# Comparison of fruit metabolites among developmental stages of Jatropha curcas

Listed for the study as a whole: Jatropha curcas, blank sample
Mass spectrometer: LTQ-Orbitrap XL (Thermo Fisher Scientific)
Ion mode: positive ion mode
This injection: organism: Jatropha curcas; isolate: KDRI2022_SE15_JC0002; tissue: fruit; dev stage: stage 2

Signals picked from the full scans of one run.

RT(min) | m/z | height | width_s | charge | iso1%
16.52 | 280.129 | 2.8e5 | 10 | - | -
16.52 | 546.313 | 2.3e5 | 8 | 1 | 20
16.52 | 332.181 | 1.8e5 | 10 | 1 | 16
16.52 | 286.128 | 1.0e5 | 8 | - | -
16.52 | 146.117 | 7.7e4 | 11 | - | -
16.55 | 256.039 | 1.2e5 | 9 | - | -
16.55 | 297.058 | 8.8e4 | 56 | - | -
16.55 | 290.171 | 8.2e4 | 8 | - | -
16.55 | 186.076 | 7.9e4 | 13 | - | -
16.55 | 403.255 | 6.9e4 | 7 | - | -
16.58 | 298.096 | 3.1e5 | 7 | 1 | 10
16.58 | 376.171 | 1.5e5 | 7 | - | -
16.62 | 294.144 | 2.3e5 | 7 | - | -
16.62 | 793.383 | 9.0e4 | 7 | 2 | 80
16.65 | 819.107 | 1.8e5 | 77 | - | -
16.65 | 218.060 | 1.7e5 | 241 | - | -
16.65 | 176.013 | 9.4e4 | 177 | - | -
16.68 | 413.141 | 1.8e5 | 7 | - | -
16.68 | 822.135 | 1.6e5 | 11 | 1 | 40
16.68 | 386.201 | 1.2e5 | 9 | - | -
16.68 | 334.139 | 1.0e5 | 9 | - | -
16.68 | 787.098 | 1.0e5 | 11 | 1 | 44
16.68 | 338.171 | 7.9e4 | 9 | - | -
16.68 | 360.212 | 6.4e4 | 11 | - | -
16.71 | 163.039 | 2.3e5 | 6 | - | -
16.71 | 192.581 | 2.3e5 | 9 | 2 | 15
16.71 | 390.187 | 1.1e5 | 7 | - | -
16.74 | 742.858 | 2.6e5 | 8 | 2 | 83
16.74 | 332.181 | 1.4e5 | 10 | - | -
16.74 | 425.065 | 1.0e5 | 10 | - | -
16.74 | 150.055 | 8.1e4 | 9 | - | -
16.74 | 312.107 | 7.9e4 | 15 | - | -
16.74 | 370.633 | 6.4e4 | 6 | - | -
16.77 | 447.244 | 3.5e5 | 10 | 1 | 21
16.77 | 191.091 | 3.1e5 | 8 | - | -
16.77 | 173.081 | 1.9e5 | 10 | - | -
16.77 | 478.250 | 1.3e5 | 10 | - | -
16.77 | 209.138 | 8.8e4 | 17 | - | -
16.77 | 155.070 | 6.5e4 | 10 | - | -
16.77 | 362.192 | 6.5e4 | 8 | - | -
